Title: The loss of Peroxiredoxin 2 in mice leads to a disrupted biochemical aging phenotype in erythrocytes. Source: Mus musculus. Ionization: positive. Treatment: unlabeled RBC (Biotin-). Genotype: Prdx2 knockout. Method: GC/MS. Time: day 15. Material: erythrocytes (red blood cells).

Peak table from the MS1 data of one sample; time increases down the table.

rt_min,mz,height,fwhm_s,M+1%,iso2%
3.64,67.0,9.2e4,2,-,-
3.64,169.8,6.7e4,2,-,-
3.64,82.2,6.5e4,1,-,-
3.64,282.1,9.3e4,2,-,-
3.65,209.1,1.2e5,2,-,-
3.65,145.2,1.5e5,3,-,-
3.65,144.2,1.0e5,3,-,-
3.66,206.5,1.6e5,2,-,-
3.66,54.2,1.1e5,2,-,-
3.66,120.4,6.8e4,2,-,-
3.66,56.1,2.8e5,2,-,-
3.66,70.1,2.8e5,2,-,-
3.66,57.1,2.2e5,2,-,-
3.66,68.4,8.2e4,3,-,-
3.67,102.0,8.6e4,3,-,-
3.67,71.0,2.1e5,2,-,-
3.67,115.4,7.9e4,2,-,-
3.67,99.2,7.2e4,1,-,-
3.68,100.1,2.3e5,2,-,-
3.68,173.3,1.9e5,1,-,-
3.68,159.7,1.0e5,1,-,-
3.68,142.2,7.5e4,1,-,-
3.68,85.1,7.2e4,3,-,-
3.68,128.8,1.9e5,1,-,-
3.68,146.0,1.4e5,2,-,-
3.68,157.4,7.5e4,2,-,-
3.68,172.5,7.2e4,1,-,-
3.68,98.1,7.1e4,1,-,-
3.69,190.0,6.6e4,2,-,-
3.70,279.7,2.0e5,1,-,-
3.70,280.4,1.2e5,2,-,-
3.70,251.3,8.4e4,2,-,-
3.70,118.2,7.0e4,2,-,-
3.70,249.1,2.3e5,1,23,-
3.70,251.1,1.3e5,2,-,-
3.70,279.1,1.2e5,2,-,-
3.70,252.2,7.3e4,1,-,-
3.70,85.2,7.3e4,2,-,-
3.70,177.1,7.0e4,2,-,-
3.71,105.2,1.5e5,2,-,-
3.71,67.0,9.9e4,1,-,-
3.72,204.4,8.1e4,2,-,-
3.72,220.2,2.3e5,1,-,-
3.72,174.0,2.0e5,2,-,-
3.72,206.1,1.9e5,3,-,-
3.72,132.0,1.4e5,1,-,-
3.72,71.0,1.1e5,2,-,-
3.72,209.1,1.0e5,4,-,-
3.72,218.5,1.0e5,2,-,-
3.72,83.1,8.2e4,1,-,-
3.72,261.4,6.6e4,1,-,-
3.72,262.2,2.9e5,1,-,-
3.72,131.0,2.5e5,1,-,-
3.72,115.1,1.5e5,1,-,-
3.72,116.1,1.1e5,1,-,-
3.72,190.2,1.1e5,2,-,-
3.72,117.1,1.1e5,2,-,-
3.72,176.2,1.0e5,2,-,-
3.72,119.1,9.8e4,1,-,-
3.72,86.6,9.7e4,2,-,-
3.72,218.0,9.7e4,2,-,-
3.74,66.0,1.0e5,2,-,-
3.74,187.7,8.0e4,2,-,-
3.75,98.5,6.4e4,2,-,-
3.76,99.7,6.7e4,2,-,-
3.77,120.1,2.4e5,2,-,-
3.77,283.1,6.9e4,3,-,-
3.79,105.2,1.1e5,1,-,-
3.79,71.7,1.4e5,3,-,-
3.81,66.0,9.9e4,1,-,-
3.81,131.2,9.5e4,2,-,-
3.82,145.6,7.7e4,2,-,-
3.83,206.1,1.2e5,1,-,-
3.83,116.1,1.2e5,2,-,-
3.84,143.1,8.0e4,2,-,-
3.84,157.9,7.8e4,1,-,-
3.84,133.2,7.8e4,2,-,-
3.84,132.5,7.3e4,1,-,-
3.85,117.0,7.6e4,3,-,-
3.86,68.5,8.6e4,1,-,-
3.86,146.2,1.1e5,1,-,-
3.86,142.2,8.1e4,2,-,-
3.87,149.2,7.9e4,3,-,-
3.88,131.0,7.9e4,5,-,-
3.89,54.2,2.7e5,1,-,-
3.89,114.1,2.6e5,2,-,-
3.89,197.8,2.2e5,2,-,-
3.89,68.1,1.9e5,2,-,-
3.89,84.2,1.8e5,2,-,-
3.89,182.1,1.6e5,1,-,-
3.89,97.3,1.2e5,2,-,-
3.89,124.8,1.0e5,2,-,-
3.89,96.1,9.1e4,2,-,-
3.89,66.0,8.3e4,4,-,-
3.89,52.3,8.2e4,2,-,-
3.89,141.1,7.8e4,2,-,-
3.89,154.1,7.8e4,2,19,-
3.89,78.9,6.5e4,4,-,-
3.89,113.2,2.1e5,1,-,-
3.89,83.7,1.8e5,1,-,-
